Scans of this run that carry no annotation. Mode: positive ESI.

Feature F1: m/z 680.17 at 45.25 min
662.6271 = 1854
661.5159 = 3899
633.7767 = 2666
632.7862 = 3811
620.8206 = 2248
612.7835 = 3127
611.8564 = 4328
610.7709 = 9999
564.8146 = 2092
562.8140 = 2362
552.7503 = 1926
544.8715 = 2690
543.8061 = 2441
542.6778 = 6518

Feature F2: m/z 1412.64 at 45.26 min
1393.7260 = 6049
1387.1670 = 5942
1384.1519 = 9999
1379.7605 = 9462
1361.5479 = 5082
1358.1106 = 4672
1354.5542 = 3940
1353.2450 = 5253
1352.1099 = 5371
1350.9005 = 4802
1347.3235 = 3957
1345.1658 = 6259
1343.5089 = 7304
1274.5885 = 4035

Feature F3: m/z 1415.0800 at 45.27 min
1394.8816 = 6259
1392.7057 = 6772
1390.2025 = 5414
1388.0198 = 8935
1386.6776 = 8700
1378.5560 = 8734
1377.7073 = 8036
1375.8838 = 7426
1366.8816 = 5312
1357.4883 = 5283
1346.0229 = 6825
1345.0010 = 9999
1284.5049 = 7177
1282.4253 = 5620

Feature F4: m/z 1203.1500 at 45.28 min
1193.4889 = 3242
1192.4548 = 3989
1183.4990 = 1396
1181.0542 = 980
1124.4485 = 1041
1110.8521 = 5009
1110.1909 = 5097
1109.4114 = 8217
1101.9437 = 4548
1100.9370 = 9999
1100.0194 = 7670
1089.1582 = 884
1009.3254 = 2477
1008.1896 = 1882

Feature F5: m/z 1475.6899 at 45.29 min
1456.2544 = 2010
1451.1952 = 2578
1444.8701 = 1827
1438.3727 = 2539
1428.6709 = 2247
1425.4147 = 3220
1421.4463 = 3960
1418.0292 = 2043
1415.0851 = 3601
1397.8135 = 3071
1383.3381 = 3242
1374.5123 = 2976
1352.8080 = 9999
1338.3994 = 2033

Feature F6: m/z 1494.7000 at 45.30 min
1484.8441 = 1797
1463.8444 = 2754
1460.7026 = 1405
1458.5482 = 2040
1454.9346 = 9999
1447.0406 = 2678
1417.3657 = 1556
1398.1115 = 1313
1369.0068 = 1710
1364.4755 = 1454
1363.3772 = 1670
1359.8810 = 1866
1322.8099 = 1317
1311.5037 = 1283

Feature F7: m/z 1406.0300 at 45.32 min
1386.5634 = 7392
1384.3878 = 8310
1375.0802 = 7826
1373.3262 = 9970
1372.4745 = 4289
1370.0055 = 9999
1356.4534 = 5781
1327.6820 = 6562
1326.0175 = 4973
1313.3291 = 4326
1295.3862 = 4309
1275.5294 = 4533
1268.7031 = 7377
1253.9600 = 5795

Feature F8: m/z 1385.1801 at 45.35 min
1358.8794 = 3596
1357.4410 = 3740
1356.4633 = 9999
1353.5642 = 7114
1351.7634 = 6171
1343.3528 = 5829
1342.4615 = 4526
1341.8284 = 4016
1336.7009 = 4536
1334.6444 = 3479
1325.3557 = 3535
1316.2806 = 8027
1275.6052 = 3784
1213.1379 = 3579

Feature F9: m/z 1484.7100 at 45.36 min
1469.6266 = 4834
1465.4193 = 6840
1464.6464 = 5659
1463.6012 = 5146
1462.3795 = 5366
1457.9067 = 7812
1453.3911 = 7812
1450.7458 = 4577
1445.8141 = 7060
1441.3458 = 5737
1428.0601 = 9999
1326.7269 = 4802
1313.1389 = 4570
1262.8240 = 6186

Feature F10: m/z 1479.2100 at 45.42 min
1463.5630 = 1593
1460.8258 = 1582
1460.0779 = 1842
1454.1598 = 1848
1452.2590 = 9862
1446.4330 = 1653
1441.7516 = 1831
1440.6813 = 3103
1433.5331 = 1594
1432.5144 = 9999
1405.8081 = 1859
1402.2793 = 2026
1116.8032 = 1893
619.4596 = 4582

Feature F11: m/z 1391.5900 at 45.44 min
1389.8348 = 6611
1371.3887 = 4873
1367.1454 = 4128
1358.8987 = 9999
1356.4844 = 3930
1355.1644 = 9413
1353.5203 = 5371
1343.5667 = 9291
1324.5269 = 3364
1300.5327 = 3393
1249.0315 = 3510
1222.0801 = 3230
1207.9895 = 5068
1198.1243 = 5400

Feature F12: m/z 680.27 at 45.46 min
663.3958 = 3867
662.3939 = 5024
661.3421 = 6450
633.7757 = 4604
632.8339 = 5034
622.8179 = 2925
620.6724 = 2873
612.7755 = 5497
611.8470 = 5976
610.7823 = 9999
594.8739 = 2912
544.8306 = 2418
544.0729 = 3403
542.8383 = 8593

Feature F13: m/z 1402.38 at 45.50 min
1385.0486 = 2130
1383.6268 = 1753
1379.0598 = 2059
1377.5900 = 2658
1376.3806 = 2202
1375.1262 = 2082
1372.3878 = 9999
1367.3120 = 2707
1364.2762 = 2044
1355.3484 = 2201
1354.3232 = 3293
1348.2703 = 3403
1335.7985 = 1741
1332.3240 = 2068

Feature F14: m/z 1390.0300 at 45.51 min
1371.0947 = 4565
1367.4353 = 3796
1366.6985 = 8119
1362.0691 = 7812
1356.9802 = 4226
1354.5464 = 6337
1343.1277 = 4841
1342.0796 = 6786
1334.4143 = 9999
1321.2450 = 5952
1296.5852 = 4519
1265.6256 = 4875
1261.2567 = 5341
1225.8540 = 3466

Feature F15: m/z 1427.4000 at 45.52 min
1411.4554 = 7602
1407.1354 = 9999
1403.4340 = 5122
1388.4661 = 3830
1358.9529 = 5458
1354.8271 = 5971
1338.8770 = 3818
1329.3831 = 4792
1327.7133 = 3835
1324.3447 = 4426
1316.0679 = 4702
1290.7983 = 6225
1289.1792 = 4780
1259.6504 = 5200

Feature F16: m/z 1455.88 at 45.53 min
1440.3433 = 799
1435.5775 = 1048
1434.5651 = 1704
1431.8546 = 1020
1428.7952 = 1002
1425.4829 = 9999
1422.5504 = 1885
1419.9895 = 1842
1408.4410 = 981
1406.3805 = 873
1386.4407 = 1219
1368.9695 = 1109
1332.9934 = 1225
1236.0596 = 1006

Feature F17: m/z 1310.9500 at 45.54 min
1291.9594 = 2262
1291.0640 = 3955
1290.3531 = 2479
1286.4187 = 9999
1267.0923 = 3127
1266.0695 = 2822
1261.8003 = 5917
1260.8164 = 5283
1257.2935 = 4553
1255.6200 = 3296
1250.6766 = 3401
1248.4640 = 3169
1211.7955 = 2905
1174.3260 = 2697

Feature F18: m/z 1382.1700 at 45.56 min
1365.3906 = 5102
1362.9347 = 6142
1362.1141 = 9999
1357.5354 = 5248
1352.0648 = 6635
1348.0389 = 5327
1344.7802 = 6850
1343.8020 = 6069
1340.1073 = 4912
1333.5079 = 5004
1331.0740 = 5024
1329.8892 = 8310
1321.0557 = 4460
1312.4500 = 6210

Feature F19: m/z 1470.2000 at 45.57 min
1452.0751 = 1955
1445.6115 = 8983
1441.9675 = 3794
1427.0862 = 9999
1424.1918 = 2201
1423.0961 = 2771
1421.4752 = 3530
1410.1865 = 2052
1407.7318 = 2240
1406.0634 = 4628
1403.9532 = 4636
1393.4897 = 3032
1391.8523 = 3513
1375.6283 = 2966

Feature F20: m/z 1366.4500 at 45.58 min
1348.3464 = 2978
1347.2512 = 3974
1342.3716 = 2231
1341.2400 = 2098
1338.9751 = 9999
1330.4226 = 2106
1319.2908 = 2798
1315.9458 = 1942
1310.8665 = 2590
1283.8682 = 2800
1248.9674 = 4067
1241.3748 = 2168
1231.7766 = 2483
1229.6094 = 2551

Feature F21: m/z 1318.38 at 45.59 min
1304.9110 = 9506
1299.6615 = 8515
1296.8229 = 6557
1295.7908 = 5952
1294.6774 = 5253
1280.9102 = 4892
1280.0332 = 6254
1262.9808 = 6122
1259.6689 = 5034
1241.9910 = 5707
1225.2356 = 9999
1220.0405 = 4345
1056.5372 = 4794
1015.1395 = 4043

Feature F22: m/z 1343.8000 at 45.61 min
1325.1953 = 4550
1324.0544 = 5698
1321.5884 = 4978
1319.6852 = 5751
1318.7812 = 4995
1316.8455 = 4392
1313.4669 = 9999
1312.5188 = 5102
1308.3831 = 5014
1299.3724 = 4355
1291.2505 = 4563
1266.8453 = 5663
1264.2460 = 7328
1196.3854 = 4353

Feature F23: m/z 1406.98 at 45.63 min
1386.5369 = 4721
1381.0808 = 7724
1376.0762 = 9218
1374.4436 = 4836
1373.3230 = 5869
1369.5598 = 5478
1364.1221 = 5004
1348.6462 = 4633
1337.3241 = 5341
1336.2358 = 9999
1322.6652 = 4853
1301.1045 = 5004
1251.9829 = 4873
1191.9788 = 5488

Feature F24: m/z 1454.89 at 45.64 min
1434.2106 = 1545
1430.5844 = 1054
1427.9662 = 2766
1427.0209 = 9999
1425.4808 = 1385
1422.5389 = 1525
1415.9498 = 2600
1408.7522 = 2822
1407.6997 = 1874
1406.7570 = 964
1390.1965 = 3479
1343.6744 = 1084
1306.5273 = 974
1260.9069 = 1222

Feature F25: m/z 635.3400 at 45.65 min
616.7624 = 3281
591.2499 = 9999
547.3135 = 6606
529.3477 = 2490
503.3124 = 2636
485.3941 = 2352
459.2914 = 2472
441.2721 = 4257
397.1465 = 6039
353.1453 = 8324
309.1285 = 4340
265.1616 = 6279
221.0821 = 6386
177.0871 = 5541

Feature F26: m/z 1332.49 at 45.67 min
1315.0304 = 5463
1313.1610 = 3610
1308.9082 = 6513
1307.8734 = 9999
1303.6052 = 3684
1301.2583 = 4565
1293.5588 = 3845
1285.4253 = 4704
1273.5768 = 5073
1272.6766 = 8280
1262.7961 = 4521
1152.3466 = 4123
1148.2839 = 3659
1011.3326 = 4938

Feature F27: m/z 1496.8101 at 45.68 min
1478.5791 = 1094
1476.7108 = 1061
1473.0813 = 1229
1469.4307 = 945
1468.5750 = 9999
1467.7915 = 1120
1456.6466 = 1677
1450.2411 = 948
1442.6410 = 1980
1440.1942 = 894
1421.2891 = 896
1350.3502 = 1103
1327.6753 = 729
1268.8130 = 673

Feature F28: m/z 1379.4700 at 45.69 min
1361.0242 = 2863
1360.0295 = 8476
1359.3635 = 4331
1355.5775 = 4172
1354.5095 = 9999
1351.3091 = 3623
1350.2461 = 5253
1348.8770 = 4162
1346.5581 = 4077
1331.2681 = 3193
1275.2092 = 2910
1261.2593 = 3564
1254.8943 = 3413
1243.4100 = 3198

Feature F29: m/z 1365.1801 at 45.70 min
1346.0657 = 9525
1342.5728 = 7304
1341.3281 = 7387
1335.8462 = 6059
1332.4131 = 4497
1329.1919 = 4853
1328.4028 = 8324
1327.2178 = 5239
1317.5348 = 4465
1312.9364 = 9999
1307.7996 = 4267
1274.3909 = 5444
1222.9113 = 6982
1178.5229 = 7904

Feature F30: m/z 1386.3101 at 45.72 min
1369.4805 = 4030
1367.3552 = 4045
1355.8542 = 9999
1354.7625 = 6611
1350.9305 = 2245
1348.4594 = 2417
1346.9188 = 2627
1338.6608 = 3567
1329.0894 = 2472
1327.0121 = 3540
1318.8213 = 8339
1309.0431 = 4658
1306.9481 = 2330
1271.7963 = 2323

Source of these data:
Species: Prochlorococcus marinus
Acquired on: LTQ XL
Preparation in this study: Total lipid extract of culture; LTQ XL mass spectrometry, positive ion mode.
Sample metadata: method: LTQ XL, positive mode; extract: total lipid extract; material: culture cells; strain: MIT 9215
Title: Prochlorococcus marinus str. MIT 9215 TLE positive mode
